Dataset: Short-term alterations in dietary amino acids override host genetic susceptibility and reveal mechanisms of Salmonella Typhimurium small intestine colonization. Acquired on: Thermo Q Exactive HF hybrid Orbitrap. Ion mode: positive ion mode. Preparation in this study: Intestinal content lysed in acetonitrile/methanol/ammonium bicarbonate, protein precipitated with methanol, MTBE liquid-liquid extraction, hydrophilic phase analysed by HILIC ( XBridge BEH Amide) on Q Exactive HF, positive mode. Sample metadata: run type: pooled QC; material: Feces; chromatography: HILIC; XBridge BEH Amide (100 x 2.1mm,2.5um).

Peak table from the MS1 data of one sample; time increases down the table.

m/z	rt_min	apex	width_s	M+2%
162.0762	20.00	5.6e5	98	-
118.0862	20.03	8.1e5	1	-
118.0862	20.05	7.9e5	1	-
118.0862	20.08	8.1e5	2	-
118.0862	20.09	8.0e5	1	-
118.0862	20.12	8.1e5	2	-
118.0862	20.15	8.0e5	1	-
118.0862	20.18	8.6e5	1	-
118.0862	20.21	8.0e5	2	-
118.0862	20.24	8.2e5	2	-
118.0862	20.28	7.8e5	2	-
118.0862	20.29	7.8e5	3	-
74.0964	20.31	2.7e6	1	-
118.0862	20.35	7.8e5	1	-
118.0862	20.36	8.4e5	1	-
74.0964	20.37	2.8e6	1	-
118.0862	20.38	7.7e5	1	-
118.0862	20.39	8.1e5	2	-
118.0862	20.42	8.1e5	3	-
118.0862	20.47	7.7e5	1	-
118.0862	20.49	8.0e5	1	-
118.0862	20.51	7.8e5	1	-
118.0862	20.61	7.8e5	2	-
118.0862	20.64	8.1e5	3	-
74.0965	20.69	2.8e6	1	-
118.0862	20.70	7.6e5	1	-
118.0862	20.72	7.6e5	2	-
118.0862	20.74	7.9e5	1	-
118.0862	20.79	7.5e5	1	-
118.0862	20.80	7.9e5	1	-
118.0862	20.82	7.8e5	2	-
118.0862	20.87	7.5e5	2	-
118.0862	20.88	7.8e5	1	-
118.0862	20.95	7.6e5	6	-
118.0862	21.01	7.7e5	1	-
118.0862	21.03	7.7e5	2	-
118.0862	21.06	7.6e5	1	-
118.0862	21.09	7.7e5	2	-
118.0862	21.14	7.8e5	3	-
118.0862	21.17	7.8e5	4	-
118.0862	21.28	7.4e5	3	-
118.0862	21.33	7.7e5	3	-
118.0862	21.34	7.4e5	1	-
118.0862	21.36	7.6e5	2	-
118.0862	21.37	7.5e5	1	-
118.0862	21.40	7.6e5	1	-
118.0862	21.41	7.5e5	1	-
102.1278	21.41	2.8e5	2	-
118.0862	21.43	7.3e5	1	-
102.1279	21.46	2.8e5	3	-
118.0862	21.47	7.3e5	1	-
118.0862	21.49	7.8e5	1	-
118.0862	21.49	7.6e5	2	-
118.0862	21.54	7.4e5	2	-
102.1279	21.54	2.8e5	4	-
116.0706	21.54	2.8e5	14	-
162.0762	21.55	5.1e5	289	-
118.0862	21.56	7.5e5	1	-
102.1279	21.58	2.9e5	1	-
102.1279	21.69	2.8e5	8	-
118.0862	21.70	7.4e5	2	-
116.0706	21.71	2.8e5	26	-
118.0862	21.72	7.1e5	1	-
102.1279	21.73	2.9e5	2	-
118.0862	21.74	7.4e5	1	-
102.1279	21.75	2.9e5	1	-
118.0862	21.76	7.4e5	2	-
118.0862	21.78	7.4e5	1	-
118.0862	21.81	7.5e5	2	-
102.1279	21.81	2.9e5	3	-
102.1279	21.84	2.9e5	2	-
118.0862	21.85	7.3e5	1	-
118.0862	21.89	7.4e5	2	-
102.1279	21.90	2.9e5	3	-
102.1279	21.91	2.9e5	2	-
102.1279	21.95	3.0e5	2	-
118.0862	21.99	7.3e5	1	-
118.0862	22.02	7.1e5	1	-
102.1279	22.02	3.0e5	8	-
118.0862	22.05	7.3e5	4	-
102.1279	22.14	2.9e5	3	-
118.0862	22.19	7.4e5	7	-
102.1279	22.20	3.0e5	2	-
102.1279	22.23	3.0e5	1	-
118.0862	22.24	7.1e5	2	-
118.0862	22.26	7.1e5	2	-
102.1279	22.29	3.0e5	2	-
118.0862	22.33	7.3e5	5	-
102.1279	22.33	3.1e5	3	-
102.1279	22.38	3.0e5	2	-
118.0862	22.40	7.1e5	4	-
102.1279	22.40	2.9e5	1	-
102.1279	22.43	3.0e5	3	-
102.1278	22.46	3.1e5	1	-
118.0862	22.47	7.0e5	3	-
102.1279	22.47	3.1e5	4	-
102.1279	22.56	3.1e5	3	-
102.1279	22.63	3.1e5	2	-
118.0862	22.64	7.0e5	1	-
118.0862	22.65	7.0e5	1	-
118.0862	22.68	6.9e5	1	-
102.1279	22.69	3.0e5	2	-
102.1279	22.72	3.0e5	1	-
118.0862	22.73	7.0e5	3	-
102.1279	22.75	3.1e5	3	-
118.0862	22.75	7.1e5	3	-
102.1279	22.78	3.1e5	1	-
102.1279	22.80	3.0e5	2	-
118.0862	22.88	7.1e5	4	-
102.1279	22.92	3.2e5	3	-
118.0862	22.93	6.8e5	3	-
118.0862	22.98	6.9e5	1	-
102.1279	22.98	3.2e5	3	-
118.0862	22.99	6.8e5	3	-
102.1279	23.01	3.2e5	5	-
118.0862	23.05	6.6e5	1	-
118.0862	23.07	6.7e5	1	-
102.1279	23.08	3.2e5	3	-
118.0862	23.09	6.7e5	1	-
118.0862	23.11	6.6e5	1	-
118.0862	23.13	6.7e5	1	-
102.1279	23.13	3.3e5	1	-
102.1279	23.16	3.2e5	3	-
118.0862	23.17	6.7e5	2	-
118.0862	23.19	6.8e5	2	-
102.1278	23.19	3.3e5	2	-
118.0862	23.24	7.2e5	1	-
102.1279	23.24	3.2e5	2	-
118.0862	23.25	6.6e5	1	-
102.1279	23.27	3.2e5	2	-
118.0862	23.28	6.7e5	1	-
102.1279	23.28	3.2e5	1	-
118.0862	23.29	6.7e5	2	-
102.1279	23.31	3.3e5	1	-
118.0862	23.32	6.7e5	1	-
118.0862	23.35	6.8e5	1	-
118.0862	23.39	7.0e5	3	-
102.1279	23.39	3.4e5	1	-
118.0862	23.41	6.9e5	1	-
118.0862	23.44	6.9e5	2	-
102.1279	23.45	3.3e5	4	-
118.0862	23.46	6.7e5	1	-
102.1279	23.47	3.2e5	1	-
102.1279	23.49	3.2e5	2	-
102.1279	23.51	3.3e5	2	-
118.0862	23.51	6.6e5	4	-
102.1279	23.54	3.4e5	1	-
102.1279	23.57	3.3e5	1	-
118.0862	23.57	6.6e5	2	-
102.1279	23.60	3.5e5	1	-
102.1279	23.61	3.3e5	1	-
102.1279	23.65	3.3e5	2	-
118.0862	23.65	6.6e5	2	-
102.1279	23.66	3.3e5	2	-
102.1279	23.69	3.3e5	1	-
102.1279	23.72	3.4e5	3	-
118.0862	23.73	6.5e5	6	-
118.0862	23.78	6.7e5	1	-
102.1279	23.78	3.4e5	2	-
118.0862	23.79	6.5e5	3	-
107.9668	23.83	2.9e5	5	-
118.0862	23.85	6.3e5	2	-
102.1279	23.86	3.5e5	3	-
107.9668	23.87	2.8e5	3	-
102.1279	23.88	3.3e5	2	-
118.0862	23.89	6.3e5	1	-
118.0862	23.91	6.4e5	1	-
118.0862	23.93	6.3e5	1	-
118.0862	23.95	6.4e5	1	-
118.0862	23.96	6.1e5	1	-
102.1279	23.96	3.4e5	3	-
118.0862	23.99	6.2e5	1	-
102.1279	23.99	3.4e5	2	-
102.1279	24.04	3.5e5	2	-
118.0862	24.07	6.2e5	6	-
102.1279	24.10	3.4e5	5	-
102.1279	24.13	3.6e5	2	-
107.9668	24.14	3.1e5	2	-
118.0862	24.14	6.3e5	2	-
118.0862	24.16	6.3e5	3	-
102.1279	24.17	3.5e5	1	-
92.0373	24.17	3.6e5	203	-
116.0706	24.17	3.1e5	130	-
107.9668	24.17	3.0e5	7	-
102.1279	24.19	3.6e5	2	-
118.0862	24.20	6.0e5	1	-
102.1279	24.21	3.4e5	1	-
118.0862	24.26	6.4e5	5	-
102.1278	24.30	3.7e5	5	-
118.0862	24.31	6.2e5	2	-
102.1279	24.34	3.6e5	1	-
102.1279	24.35	3.7e5	2	-
118.0862	24.38	6.0e5	2	-
118.0862	24.39	6.0e5	1	-
102.1279	24.39	3.7e5	4	-
118.0862	24.43	5.9e5	2	-
118.0862	24.45	6.0e5	1	-
118.0862	24.48	6.0e5	2	-
102.1279	24.48	3.7e5	3	-
118.0862	24.52	6.0e5	3	-
116.0706	24.53	3.1e5	21	-
102.1279	24.53	3.6e5	2	-
118.0862	24.55	5.9e5	1	-
118.0862	24.57	6.0e5	3	-
102.1279	24.57	3.6e5	3	-
92.0373	24.58	4.0e5	23	-
102.1279	24.59	3.7e5	2	-
118.0862	24.61	5.8e5	1	-
102.1279	24.62	3.6e5	1	-
102.1279	24.63	3.8e5	3	-
116.0706	24.65	3.0e5	8	-
118.0862	24.69	6.0e5	5	-
107.9668	24.69	3.4e5	6	-
102.1279	24.72	3.7e5	3	-
118.0862	24.73	6.1e5	2	-
102.1279	24.74	3.7e5	2	-
118.0862	24.76	5.9e5	2	-
102.1279	24.76	3.7e5	1	-
118.0862	24.77	5.8e5	2	-
102.1279	24.77	3.7e5	1	-
303.8838	24.79	3.2e5	1	-
102.1279	24.79	3.8e5	3	-
118.0862	24.80	5.9e5	1	-
118.0862	24.82	5.8e5	1	-
118.0862	24.83	5.7e5	1	-
118.0862	24.86	5.7e5	1	-
102.1279	24.86	3.8e5	2	-
102.1279	24.88	3.8e5	1	-
118.0862	24.89	5.8e5	3	-
102.1279	24.90	3.8e5	4	-
118.0862	24.93	5.6e5	1	-
118.0862	24.96	5.7e5	1	-
118.0862	24.99	6.1e5	3	-
102.1279	24.99	3.9e5	3	-
102.1279	25.00	3.7e5	1	-
107.9668	25.03	3.4e5	20	-
102.1279	25.04	3.9e5	1	-
118.0862	25.04	5.8e5	2	-
118.0862	25.05	5.8e5	1	-
102.1279	25.06	4.0e5	2	-
107.9668	25.10	3.5e5	7	-
102.1279	25.11	3.8e5	2	-
118.0862	25.12	5.8e5	3	-
118.0862	25.16	5.8e5	1	-
102.1279	25.18	4.0e5	3	-
303.8837	25.18	3.0e5	1	-
494.8116	25.18	7.1e5	1	-
107.9668	25.21	3.5e5	1	-
118.0862	25.22	5.6e5	4	-
102.1278	25.23	3.9e5	3	-
107.9668	25.24	3.4e5	1	-
118.0862	25.26	5.6e5	2	-
102.1279	25.27	4.0e5	4	-
116.0706	25.28	3.2e5	24	-
118.0862	25.29	5.6e5	2	-
118.0862	25.32	5.8e5	1	-
118.0862	25.34	5.8e5	2	-
107.9669	25.37	3.6e5	5	-
102.1279	25.38	4.1e5	2	-
118.0862	25.39	5.5e5	3	-
102.1279	25.39	4.1e5	3	-
102.1279	25.45	4.1e5	2	-
118.0862	25.47	5.5e5	4	-
118.0862	25.47	5.5e5	5	-
102.1279	25.47	3.9e5	1	-
102.1279	25.50	4.0e5	2	-
92.0373	25.54	4.5e5	56	-
102.1279	25.57	4.1e5	1	-
118.0862	25.58	5.5e5	4	-
102.1279	25.59	4.0e5	1	-
92.0372	25.60	4.5e5	4	-
107.9668	25.60	3.7e5	4	-
102.1278	25.62	4.1e5	3	-
107.9668	25.63	3.7e5	1	-
116.0705	25.63	3.2e5	4	-
92.0372	25.64	4.3e5	1	-
118.0862	25.64	5.2e5	2	-
107.9668	25.66	3.7e5	2	-
118.0862	25.68	5.4e5	3	-
92.0372	25.70	4.5e5	5	-
118.0862	25.71	5.2e5	1	-
107.9668	25.71	3.7e5	3	-
102.1278	25.72	4.2e5	5	-
118.0862	25.73	5.3e5	1	-
118.0862	25.74	5.3e5	3	-
102.1279	25.75	4.2e5	2	-
102.1279	25.78	4.2e5	1	-
118.0862	25.81	5.3e5	3	-
102.1279	25.81	4.2e5	2	-
107.9668	25.82	3.7e5	5	-
92.0372	25.85	4.6e5	7	-
116.0706	25.85	3.2e5	34	-
102.1279	25.86	4.1e5	1	-
102.1279	25.87	4.3e5	3	-
107.9668	25.89	3.7e5	3	-
118.0862	25.91	5.3e5	1	-
118.0862	25.93	5.3e5	1	-
102.1279	25.93	4.3e5	4	-
118.0862	25.94	5.1e5	1	-
107.9668	25.94	3.8e5	4	-
118.0862	25.97	5.1e5	2	-
107.9668	25.97	3.9e5	4	-
118.0862	25.99	5.3e5	2	-
92.0372	26.02	4.7e5	10	-
92.0372	26.04	4.7e5	3	-
107.9668	26.04	3.7e5	2	-
102.1278	26.06	4.3e5	6	-
107.9668	26.07	3.7e5	2	-
118.0862	26.08	5.4e5	2	-
92.0372	26.10	4.7e5	2	-
118.0862	26.10	5.0e5	4	-
102.1279	26.13	4.3e5	3	-
102.1278	26.14	4.3e5	1	-
107.9668	26.15	3.9e5	5	-
102.1279	26.16	4.4e5	2	-
118.0862	26.16	4.9e5	1	-
118.0862	26.18	5.2e5	2	-
92.0372	26.19	4.9e5	4	-
102.1279	26.21	4.4e5	3	-
102.1279	26.22	4.3e5	1	-
107.9668	26.23	3.8e5	5	-
118.0862	26.25	5.1e5	3	-
107.9668	26.25	3.8e5	1	-
118.0862	26.27	5.0e5	2	-
107.9668	26.28	3.9e5	4	-
118.0862	26.28	4.9e5	1	-
92.0372	26.29	4.7e5	3	-
102.1279	26.31	4.4e5	3	-
118.0862	26.32	5.1e5	2	-
107.9668	26.33	3.8e5	1	-
118.0862	26.33	4.9e5	1	-
116.0706	26.34	3.3e5	12	-
118.0862	26.35	5.1e5	3	-
102.1279	26.35	4.5e5	2	-
102.1279	26.39	4.5e5	2	-
118.0862	26.39	4.8e5	2	-
107.9668	26.40	4.1e5	7	-
102.1279	26.41	4.5e5	3	-
118.0862	26.43	4.8e5	2	-
162.0762	26.43	3.9e5	16	-
92.0373	26.44	5.0e5	9	-
118.0862	26.45	4.9e5	1	-
102.1279	26.47	4.7e5	3	-
107.9668	26.49	4.1e5	6	-
102.1279	26.52	4.5e5	2	-
102.1279	26.54	4.5e5	4	-
118.0862	26.55	4.7e5	1	-
92.0372	26.55	4.9e5	3	-
118.0862	26.59	4.6e5	2	-
118.0862	26.60	4.6e5	1	-
107.9668	26.62	4.2e5	6	-
118.0862	26.62	4.8e5	1	-
92.0372	26.63	5.1e5	5	-
118.0862	26.64	4.7e5	1	-
92.0372	26.65	5.1e5	1	-
102.1278	26.65	4.6e5	2	-
118.0862	26.67	4.8e5	1	-
116.0706	26.67	3.4e5	20	-
102.1279	26.67	4.6e5	1	-
92.0372	26.68	4.7e5	1	-
118.0862	26.68	4.6e5	1	-
107.9668	26.68	4.1e5	2	-
118.0862	26.70	4.4e5	1	-
92.0372	26.71	5.2e5	10	-
118.0862	26.73	4.6e5	1	-
107.9668	26.73	4.3e5	4	-
118.0862	26.74	4.6e5	1	-
102.1279	26.78	4.8e5	7	-
118.0862	26.78	4.8e5	4	-
162.0762	26.78	3.9e5	68	-
102.1279	26.81	4.6e5	1	-
102.1279	26.82	4.7e5	2	-
118.0862	26.83	4.6e5	2	-
118.0862	26.88	4.4e5	2	-
118.0862	26.91	4.5e5	1	-
102.1278	26.91	4.7e5	4	-
92.0372	26.91	5.1e5	2	-
107.9668	26.93	4.0e5	4	-
92.0372	26.93	5.5e5	3	-
118.0862	26.93	4.6e5	1	-
102.1278	26.94	4.7e5	3	-
92.0372	26.96	5.2e5	1	-
118.0862	26.97	4.3e5	1	-
102.1279	26.97	4.8e5	1	-
92.0372	26.99	5.3e5	2	-
118.0862	27.01	4.3e5	1	-
118.0862	27.04	4.5e5	2	-
116.0706	27.06	3.6e5	36	-
102.1279	27.07	4.9e5	7	-
118.0862	27.07	4.4e5	4	-
107.9668	27.09	4.3e5	7	-
118.0862	27.12	4.3e5	2	-
102.1279	27.16	4.9e5	1	-
118.0862	27.18	4.4e5	2	-
107.9668	27.18	4.2e5	5	-
118.0862	27.20	4.4e5	2	-
102.1279	27.23	4.9e5	5	-
118.0862	27.24	4.3e5	6	-
102.1279	27.25	5.0e5	2	-
107.9669	27.26	4.3e5	7	-
